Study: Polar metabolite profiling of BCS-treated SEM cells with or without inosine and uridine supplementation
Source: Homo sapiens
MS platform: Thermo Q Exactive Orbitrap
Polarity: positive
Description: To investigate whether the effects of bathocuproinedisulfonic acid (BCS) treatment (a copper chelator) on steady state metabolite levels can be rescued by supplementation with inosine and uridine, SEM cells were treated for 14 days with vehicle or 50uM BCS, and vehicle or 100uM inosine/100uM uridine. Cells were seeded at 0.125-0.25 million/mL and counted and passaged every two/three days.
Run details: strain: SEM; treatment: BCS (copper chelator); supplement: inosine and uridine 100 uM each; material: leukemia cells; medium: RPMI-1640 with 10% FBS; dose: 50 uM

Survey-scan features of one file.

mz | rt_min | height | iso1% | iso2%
170.081 | 6.27 | 1.5e5 | - | -
324.092 | 6.27 | 1.4e5 | - | -
124.039 | 6.27 | 9.2e4 | - | -
387.089 | 6.27 | 8.5e4 | - | -
260.076 | 6.29 | 3.3e5 | - | -
424.107 | 6.29 | 2.5e5 | - | -
205.082 | 6.29 | 2.2e5 | - | -
386.168 | 6.29 | 2.1e5 | - | -
304.149 | 6.29 | 1.7e5 | - | -
397.073 | 6.29 | 1.1e5 | - | -
286.061 | 6.31 | 6.3e5 | - | -
155.010 | 6.31 | 5.1e5 | - | -
261.144 | 6.31 | 4.5e5 | - | -
485.070 | 6.31 | 3.6e5 | - | -
462.361 | 6.31 | 3.2e5 | - | -
172.060 | 6.31 | 3.0e5 | - | -
327.032 | 6.31 | 2.1e5 | - | -
277.055 | 6.31 | 1.9e5 | - | -
344.133 | 6.31 | 1.8e5 | - | -
154.050 | 6.31 | 1.7e5 | - | -
115.123 | 6.31 | 1.7e5 | - | -
559.997 | 6.31 | 1.3e5 | - | -
385.074 | 6.31 | 1.3e5 | - | -
555.112 | 6.32 | 5.5e5 | 24 | -
447.054 | 6.32 | 4.3e5 | - | -
217.118 | 6.32 | 3.4e5 | - | -
176.092 | 6.32 | 2.7e5 | - | -
272.076 | 6.32 | 2.1e5 | - | -
127.050 | 6.32 | 2.0e5 | - | -
288.076 | 6.32 | 2.0e5 | - | -
230.113 | 6.32 | 1.9e5 | - | -
277.102 | 6.32 | 1.7e5 | - | -
258.080 | 6.32 | 1.7e5 | - | -
73.028 | 6.32 | 1.6e5 | - | -
554.116 | 6.32 | 1.6e5 | - | -
357.081 | 6.32 | 1.5e5 | - | -
95.060 | 6.32 | 1.5e5 | - | -
213.087 | 6.32 | 1.3e5 | - | -
384.295 | 6.32 | 1.3e5 | - | -
256.092 | 6.32 | 1.2e5 | - | -
244.093 | 6.32 | 1.1e5 | - | -
463.088 | 6.34 | 7.7e5 | - | -
233.065 | 6.34 | 7.7e5 | - | -
301.052 | 6.34 | 5.5e5 | - | -
149.044 | 6.34 | 5.0e5 | - | -
441.103 | 6.34 | 4.5e5 | - | -
187.108 | 6.34 | 3.6e5 | - | -
142.096 | 6.34 | 3.5e5 | - | -
167.081 | 6.34 | 3.2e5 | - | -
85.028 | 6.34 | 3.0e5 | - | -
190.107 | 6.34 | 3.0e5 | - | -
480.115 | 6.34 | 2.8e5 | - | -
387.102 | 6.34 | 2.8e5 | - | -
188.092 | 6.34 | 2.5e5 | - | -
533.131 | 6.34 | 2.5e5 | - | -
176.038 | 6.34 | 2.4e5 | - | -
184.060 | 6.34 | 2.3e5 | - | -
246.061 | 6.34 | 2.1e5 | - | -
194.113 | 6.34 | 2.0e5 | - | -
187.071 | 6.34 | 1.9e5 | - | -
168.069 | 6.34 | 1.8e5 | - | -
391.086 | 6.34 | 1.6e5 | - | -
380.155 | 6.34 | 1.6e5 | - | -
242.065 | 6.34 | 1.5e5 | - | -
247.057 | 6.34 | 1.4e5 | - | -
179.034 | 6.34 | 1.3e5 | - | -
304.066 | 6.34 | 1.3e5 | - | -
228.050 | 6.34 | 1.2e5 | - | -
408.113 | 6.34 | 1.1e5 | - | -
249.060 | 6.34 | 1.1e5 | - | -
289.072 | 6.36 | 7.9e5 | - | -
262.092 | 6.36 | 7.1e5 | - | -
424.088 | 6.36 | 6.6e5 | - | -
147.044 | 6.36 | 5.9e5 | - | -
209.044 | 6.36 | 5.5e5 | - | -
183.029 | 6.36 | 4.7e5 | - | -
301.031 | 6.36 | 4.1e5 | - | -
103.039 | 6.36 | 3.9e5 | - | -
173.081 | 6.36 | 3.9e5 | - | -
274.103 | 6.36 | 3.9e5 | - | -
144.096 | 6.36 | 3.2e5 | - | -
453.173 | 6.36 | 3.2e5 | - | -
87.044 | 6.36 | 2.9e5 | - | -
450.170 | 6.36 | 2.6e5 | - | -
347.097 | 6.36 | 2.6e5 | - | -
229.082 | 6.36 | 2.3e5 | - | -
185.044 | 6.36 | 2.2e5 | - | -
129.064 | 6.36 | 2.1e5 | - | -
118.065 | 6.36 | 2.1e5 | - | -
71.013 | 6.36 | 2.1e5 | - | -
191.111 | 6.36 | 1.7e5 | - | -
97.028 | 6.36 | 1.7e5 | - | -
129.091 | 6.36 | 1.6e5 | - | -
201.039 | 6.36 | 1.6e5 | - | -
423.092 | 6.36 | 1.6e5 | - | -
201.051 | 6.36 | 1.6e5 | - | -
181.049 | 6.36 | 1.3e5 | - | -
114.055 | 6.36 | 1.3e5 | - | -
290.269 | 6.36 | 1.2e5 | - | -
156.074 | 6.38 | 7.7e5 | - | -
119.049 | 6.38 | 5.7e5 | - | -
141.018 | 6.38 | 4.8e5 | - | -
191.038 | 6.38 | 4.7e5 | - | -
113.023 | 6.38 | 3.5e5 | - | -
156.065 | 6.38 | 2.5e5 | - | -
155.034 | 6.38 | 2.5e5 | - | -
515.120 | 6.38 | 2.3e5 | - | -
251.185 | 6.38 | 2.1e5 | - | -
167.034 | 6.38 | 1.9e5 | - | -
377.088 | 6.38 | 1.8e5 | - | -
297.081 | 6.38 | 1.7e5 | - | -
116.079 | 6.38 | 1.6e5 | - | -
230.175 | 6.38 | 1.5e5 | - | -
703.010 | 6.40 | 1.9e5 | - | -
119.081 | 6.40 | 1.8e5 | - | -
194.102 | 6.40 | 1.8e5 | - | -
263.053 | 6.40 | 1.7e5 | - | -
271.061 | 6.40 | 1.6e5 | - | -
500.082 | 6.40 | 1.6e5 | - | -
390.139 | 6.40 | 1.5e5 | - | -
111.055 | 6.40 | 1.4e5 | - | -
364.123 | 6.40 | 1.3e5 | - | -
358.367 | 6.40 | 1.2e5 | - | -
161.092 | 6.40 | 1.2e5 | - | -
162.040 | 6.42 | 7.0e5 | - | -
389.118 | 6.42 | 6.7e5 | - | -
116.067 | 6.42 | 3.9e5 | - | -
262.963 | 6.42 | 3.1e5 | - | -
173.044 | 6.42 | 3.0e5 | - | -
308.133 | 6.42 | 2.4e5 | - | -
91.054 | 6.42 | 1.9e5 | - | -
192.039 | 6.42 | 1.7e5 | - | -
228.058 | 6.42 | 1.6e5 | - | -
192.101 | 6.42 | 1.2e5 | - | -
162.105 | 6.42 | 1.1e5 | - | -
547.127 | 6.44 | 2.3e5 | - | -
326.084 | 6.44 | 2.3e5 | - | -
808.583 | 6.44 | 2.1e5 | - | -
156.102 | 6.44 | 1.6e5 | - | -
294.115 | 6.44 | 1.5e5 | - | -
366.053 | 6.44 | 1.5e5 | - | -
119.034 | 6.46 | 4.4e5 | - | -
323.108 | 6.46 | 4.3e5 | - | -
814.461 | 6.46 | 3.5e5 | 61 | -
198.089 | 6.46 | 2.1e5 | - | -
498.167 | 6.46 | 1.7e5 | - | -
744.589 | 6.46 | 1.4e5 | - | -
81.045 | 6.46 | 9.9e4 | - | -
367.049 | 6.48 | 4.7e5 | - | -
171.076 | 6.48 | 3.7e5 | - | -
794.603 | 6.48 | 1.5e5 | - | -
188.071 | 6.48 | 1.4e5 | - | -
325.124 | 6.48 | 1.2e5 | - | -
128.107 | 6.48 | 1.0e5 | - | -
630.048 | 6.48 | 9.6e4 | - | -
246.001 | 6.50 | 5.6e5 | - | -
144.102 | 6.50 | 2.9e5 | - | -
101.023 | 6.50 | 1.9e5 | - | -
314.146 | 6.50 | 1.8e5 | - | -
422.129 | 6.50 | 1.1e5 | - | -
426.124 | 6.52 | 3.4e5 | - | -
139.039 | 6.52 | 1.6e5 | - | -
445.382 | 6.52 | 1.6e5 | - | -
280.162 | 6.52 | 1.4e5 | - | -
331.137 | 6.52 | 1.3e5 | - | -
240.050 | 6.52 | 1.1e5 | - | -
203.062 | 6.52 | 1.1e5 | - | -
322.294 | 6.52 | 1.0e5 | - | -
116.038 | 6.54 | 1.8e5 | - | -
281.139 | 6.54 | 1.5e5 | - | -
240.107 | 6.54 | 1.4e5 | - | -
168.011 | 6.54 | 1.3e5 | - | -
157.049 | 6.54 | 1.2e5 | - | -
350.326 | 6.54 | 1.0e5 | - | -
413.021 | 6.54 | 8.5e4 | - | -
329.047 | 6.56 | 5.9e5 | - | -
385.128 | 6.56 | 3.5e5 | - | -
304.066 | 6.56 | 9.5e4 | - | -
173.092 | 6.57 | 8.2e5 | - | -
368.099 | 6.57 | 1.3e5 | - | -
329.060 | 6.59 | 1.7e5 | - | -
136.039 | 6.59 | 9.5e4 | - | -
253.104 | 6.61 | 4.6e5 | - | -
247.128 | 6.61 | 2.6e5 | - | -
333.061 | 6.61 | 1.3e5 | - | -
149.060 | 6.61 | 1.3e5 | - | -
371.315 | 6.61 | 1.0e5 | - | -
244.080 | 6.61 | 8.2e4 | - | -
244.129 | 6.63 | 2.5e5 | - | -
810.131 | 6.63 | 2.0e5 | - | -
318.079 | 6.63 | 1.2e5 | - | -
428.384 | 6.63 | 1.1e5 | - | -
256.092 | 6.65 | 1.7e5 | - | -
385.073 | 6.65 | 1.4e5 | - | -
75.100 | 6.65 | 9.6e4 | - | -
720.587 | 6.65 | 8.4e4 | - | -
150.076 | 6.67 | 2.4e5 | - | -
335.058 | 6.67 | 1.2e5 | - | -
175.148 | 6.67 | 1.2e5 | - | -
146.165 | 6.67 | 1.1e5 | - | -
